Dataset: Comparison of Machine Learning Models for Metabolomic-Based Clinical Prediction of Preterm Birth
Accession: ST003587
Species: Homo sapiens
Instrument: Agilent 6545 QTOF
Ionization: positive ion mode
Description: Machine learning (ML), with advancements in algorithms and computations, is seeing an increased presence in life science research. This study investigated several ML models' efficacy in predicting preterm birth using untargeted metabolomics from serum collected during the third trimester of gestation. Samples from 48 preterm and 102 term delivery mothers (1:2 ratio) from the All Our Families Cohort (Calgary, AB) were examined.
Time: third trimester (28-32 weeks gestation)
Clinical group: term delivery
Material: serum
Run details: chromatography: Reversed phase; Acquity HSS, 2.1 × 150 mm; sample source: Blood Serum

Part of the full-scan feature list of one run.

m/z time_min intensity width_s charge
605.421 11.44 1.0e3 6 -
313.213 11.45 1.9e3 4 1
315.228 11.45 1.2e3 8 -
479.260 11.46 3.3e3 4 1
327.228 11.46 2.0e3 5 1
533.848 11.47 1.4e3 12 -
723.427 11.48 1.2e3 4 -
533.346 11.49 2.0e3 13 1
438.286 11.49 1.5e3 13 -
561.395 11.50 1.3e3 5 -
531.370 11.50 7.5e2 12 -
628.406 11.51 1.1e3 12 -
353.172 11.51 1.0e3 4 -
517.369 11.52 1.1e3 6 -
182.961 11.52 1.1e3 98 -
325.212 11.53 1.7e3 5 -
530.868 11.53 1.2e3 13 -
435.808 11.53 7.8e2 13 -
473.343 11.54 8.5e2 6 -
233.189 11.55 9.6e2 4 -
429.317 11.58 8.9e2 7 -
512.502 11.60 2.7e3 6 1
606.393 11.61 1.2e3 12 -
606.895 11.62 8.3e2 12 -
511.333 11.63 1.8e3 12 1
511.835 11.65 1.0e3 12 2
331.223 11.66 1.4e3 4 -
416.273 11.66 7.4e2 12 -
508.855 11.67 1.0e3 13 -
223.987 11.67 1.1e3 105 -
493.275 11.73 3.1e3 4 1
584.380 11.77 1.0e3 13 -
297.239 11.77 2.4e3 4 1
385.291 11.77 7.9e2 4 -
315.228 11.78 2.5e3 4 1
341.265 11.78 1.5e3 4 -
199.169 11.79 2.8e3 3 1
111.116 11.79 2.0e3 3 -
332.278 11.81 1.1e3 6 -
486.842 11.81 7.4e2 13 -
489.320 11.82 1.3e3 13 -
313.233 11.84 1.1e3 4 -
103.955 11.89 4.2e3 100 -
562.367 11.90 9.5e2 12 2
559.889 11.91 7.7e2 11 2
466.533 11.94 2.1e3 8 1
335.150 11.94 1.8e3 4 1
473.286 11.95 7.4e2 4 -
467.307 11.97 7.7e2 10 2
355.280 12.00 1.7e3 8 1
311.254 12.01 2.9e3 7 1
540.533 12.02 4.0e3 6 1
619.437 12.03 7.4e2 6 -
509.379 12.04 1.4e3 3 1
751.458 12.04 1.1e3 3 1
531.365 12.04 8.1e2 2 -
432.330 12.05 2.5e3 3 1
415.304 12.05 2.1e3 3 1
140.068 12.05 1.3e3 7 -
90.976 12.05 1.1e3 4 -
489.353 12.05 1.0e3 4 1
226.950 12.05 2.3e3 3 -
527.255 12.05 1.7e3 2 -
326.161 12.05 1.1e3 4 -
397.293 12.05 9.1e2 3 -
327.228 12.06 8.9e2 6 -
575.410 12.06 7.4e2 7 1
537.338 12.07 1.5e3 3 1
795.484 12.07 7.8e2 4 1
507.291 12.08 4.0e3 4 -
485.110 12.08 1.8e3 3 1
531.380 12.09 9.7e2 5 1
359.215 12.09 1.3e3 3 -
508.294 12.09 1.1e3 5 -
530.367 12.11 1.3e3 4 -
487.357 12.12 8.7e2 7 1
443.332 12.15 9.6e2 5 -
105.953 12.16 1.6e3 99 -
123.091 12.16 2.3e3 258 -
124.087 12.16 2.1e3 121 -
441.199 12.21 7.7e2 5 -
329.246 12.21 3.1e3 3 1
373.210 12.21 2.6e3 4 1
352.177 12.26 2.9e3 4 1
311.149 12.26 1.2e3 5 -
126.967 12.30 1.0e3 16 -
357.238 12.30 4.5e3 4 1
520.580 12.31 1.1e3 11 1
85.941 12.31 1.1e3 17 -
118.122 12.32 1.5e3 153 -
111.020 12.32 7.5e2 115 -
142.991 12.34 7.9e2 14 -
490.351 12.34 1.8e3 4 -
378.298 12.35 7.6e2 4 -
809.500 12.35 1.5e3 3 1
355.222 12.35 1.0e3 4 -
349.210 12.37 2.1e3 4 1
451.301 12.37 1.4e3 3 1
417.197 12.37 9.9e2 4 1
305.246 12.37 4.4e3 3 1
140.068 12.37 1.6e3 4 -
365.160 12.38 1.1e3 5 -
508.579 12.38 8.3e2 10 1
364.164 12.38 2.0e3 4 -
429.153 12.38 1.6e3 6 1
535.395 12.41 9.8e2 5 1
568.564 12.42 1.0e3 9 -
317.246 12.43 9.4e2 4 -
380.314 12.43 2.0e3 4 1
99.968 12.44 2.9e3 6 -
140.995 12.44 1.8e3 16 -
139.987 12.44 1.6e3 16 -
115.964 12.44 1.3e3 18 -
521.308 12.44 8.7e2 4 -
98.961 12.45 5.9e3 16 -
143.959 12.45 5.6e3 6 -
186.980 12.45 3.4e3 6 -
381.203 12.45 1.3e3 6 1
145.954 12.45 2.4e3 6 -
100.956 12.45 1.9e3 16 -
114.956 12.46 1.0e3 6 -
101.964 12.46 9.8e2 7 -
451.301 12.47 1.8e3 4 1
548.393 12.47 1.5e3 3 1
525.317 12.48 4.0e3 3 1
341.159 12.48 1.0e3 7 -
559.394 12.49 1.7e3 4 1
343.221 12.49 9.7e2 4 -
463.338 12.50 3.5e3 5 1
226.951 12.50 3.0e3 5 -
489.353 12.50 2.5e3 5 1
90.976 12.50 1.9e3 4 -
707.374 12.50 1.1e3 3 1
491.368 12.50 7.9e2 4 -
140.068 12.50 2.5e3 5 -
437.192 12.50 1.9e3 7 1
513.353 12.50 1.5e3 3 1
325.210 12.50 1.4e3 3 -
561.410 12.50 1.4e3 5 1
511.335 12.50 1.1e3 4 1
393.197 12.50 1.1e3 3 -
353.264 12.50 8.8e2 3 -
579.359 12.50 8.7e2 3 -
557.377 12.51 3.1e3 3 1
405.153 12.51 1.9e3 7 -
485.320 12.51 1.6e3 3 1
281.247 12.51 1.3e3 5 -
515.368 12.51 1.1e3 4 -
541.384 12.51 7.6e2 5 1
407.149 12.51 7.7e2 7 -
509.319 12.52 9.0e2 4 -
553.343 12.52 8.1e2 3 -
509.380 12.52 6.2e3 3 1
531.361 12.52 2.3e3 3 1
487.338 12.52 2.1e3 6 -
635.483 12.53 8.0e2 3 1
381.203 12.56 1.2e3 5 1
548.611 12.58 7.4e2 14 -
98.961 12.60 4.8e3 17 -
99.968 12.60 2.6e3 16 -
100.956 12.60 1.8e3 17 -
145.954 12.61 2.0e3 19 -
114.956 12.61 9.1e2 13 -
101.964 12.61 8.9e2 18 -
186.980 12.61 2.9e3 18 -
143.959 12.62 5.1e3 16 -
142.991 12.62 8.5e2 15 -
243.883 12.62 1.6e3 21 -
536.611 12.64 7.4e2 12 -
284.910 12.68 9.1e2 20 -
460.267 12.73 1.6e3 24 -
303.153 12.73 1.3e3 15 -
363.181 12.74 3.8e3 3 1
296.293 12.77 7.6e2 4 -
535.322 12.79 1.1e3 4 1
558.398 12.79 1.0e3 3 1
502.387 12.85 1.3e3 3 1
491.369 12.90 6.0e3 3 1
514.445 12.90 1.3e3 3 1
469.387 12.91 2.5e3 4 1
521.418 12.92 1.1e3 7 1
584.486 12.96 9.4e2 2 1
583.393 12.98 3.4e3 2 1
513.351 12.98 2.6e3 3 1
605.374 12.98 9.3e2 3 -
226.951 12.99 5.5e3 6 -
537.411 12.99 2.7e3 3 1
90.976 12.99 2.0e3 5 -
635.484 12.99 1.5e3 3 1
559.393 12.99 1.5e3 3 1
541.384 12.99 9.3e2 4 -
607.391 12.99 6.1e3 3 1
489.353 12.99 1.3e3 4 1
511.334 12.99 8.3e2 3 -
537.350 12.99 7.6e2 4 -
586.502 13.00 2.4e3 5 1
515.368 13.00 1.9e3 3 1
675.376 13.00 1.0e3 3 1
493.324 13.00 8.5e2 4 -
294.937 13.00 7.9e2 40 -
140.068 13.00 1.9e3 6 -
158.963 13.01 2.6e3 8 -
107.966 13.02 1.1e3 114 -
395.219 13.03 4.5e3 7 1
461.285 13.04 1.5e3 3 1
460.267 13.08 1.3e3 6 -
139.987 13.08 9.4e2 5 -
184.985 13.09 5.4e3 5 1
99.969 13.09 1.5e3 4 -
140.995 13.09 1.2e3 5 -
514.445 13.10 1.1e3 9 1
100.956 13.10 1.0e3 5 -
406.328 13.11 3.2e3 9 1
243.941 13.12 1.6e3 96 -
513.351 13.13 2.1e3 3 1
339.181 13.14 1.6e3 7 -
140.068 13.14 1.6e3 4 -
381.211 13.14 1.1e3 7 -
557.377 13.14 8.8e2 3 1
607.390 13.15 2.7e3 2 1
535.395 13.15 2.7e3 3 1
615.457 13.15 1.2e3 4 1
407.169 13.15 8.2e2 7 -
558.471 13.16 1.2e3 3 1
380.208 13.16 5.3e3 6 -
586.502 13.16 1.8e3 4 1
382.203 13.17 1.9e3 7 -
430.912 13.30 7.8e2 115 -
103.955 13.31 4.1e3 96 -
563.426 13.42 1.3e3 5 1
105.953 13.48 1.7e3 93 -
365.134 13.77 1.4e3 75 -
617.473 14.12 9.0e2 6 1
519.400 14.12 2.2e3 4 1
542.476 14.12 1.0e3 4 1
423.250 14.13 4.4e3 4 1
418.327 14.24 1.2e3 5 -
396.345 14.24 7.4e2 6 -
441.403 14.25 9.6e2 6 -
393.296 14.52 1.3e3 5 1
284.114 14.61 9.0e2 5 -
607.250 14.61 7.4e2 5 -
586.272 14.61 3.6e3 6 1
299.138 14.61 2.8e3 5 1
641.188 14.61 1.6e3 5 1
584.261 14.63 4.0e3 5 -
494.564 14.66 9.1e2 78 -
244.884 14.72 8.9e2 12 -
128.962 14.73 1.7e3 14 -
144.962 14.73 8.6e2 9 -
115.964 14.73 4.6e3 13 -
91.008 14.73 2.3e3 11 -
286.905 14.73 1.5e3 15 -
147.952 14.73 1.1e3 13 -
102.954 14.73 1.0e3 14 -
252.972 14.73 9.9e2 25 -
338.341 14.74 4.0e3 6 1
284.910 14.75 4.1e3 13 1
141.983 14.75 2.5e3 15 -
92.503 14.75 2.0e3 9 -
57.934 14.75 1.4e3 13 -
70.495 14.75 1.1e3 9 -
160.949 14.75 3.5e3 12 -
142.991 14.75 2.9e3 15 -
245.879 14.75 2.4e3 12 -
138.980 14.75 2.1e3 9 -
117.959 14.75 2.0e3 11 -
87.936 14.75 1.9e3 14 -
75.945 14.75 8.4e2 14 -
79.997 14.75 7.8e2 9 -
84.945 14.76 2.2e3 15 -
188.979 14.76 1.6e3 17 -
162.944 14.76 1.5e3 12 -
78.999 14.76 1.4e3 8 -
187.982 14.76 1.3e3 13 -
111.020 14.76 1.0e3 14 -
86.941 14.76 8.0e2 16 -
114.956 14.77 5.8e3 13 -
85.941 14.77 5.1e3 14 -
126.967 14.77 4.0e3 15 1
101.964 14.77 3.8e3 15 -
92.005 14.77 1.4e3 9 -
71.990 14.77 1.1e3 9 -
113.947 14.77 8.3e2 18 -
124.964 14.77 3.9e3 9 -
116.952 14.77 2.3e3 13 -
71.492 14.77 9.8e2 6 -
125.972 14.78 9.6e2 14 -
205.969 14.79 7.4e2 13 -
296.293 14.82 7.9e2 12 -
619.489 14.86 1.2e3 12 -
317.267 14.87 1.0e3 6 -
281.247 14.88 1.8e3 6 1
876.798 14.89 7.4e2 9 -
653.426 14.98 1.4e3 13 -
90.507 15.08 3.2e3 1 -
122.053 16.01 3.9e3 121 -
118.122 16.76 7.6e2 4 -
122.053 18.03 4.1e3 61 -
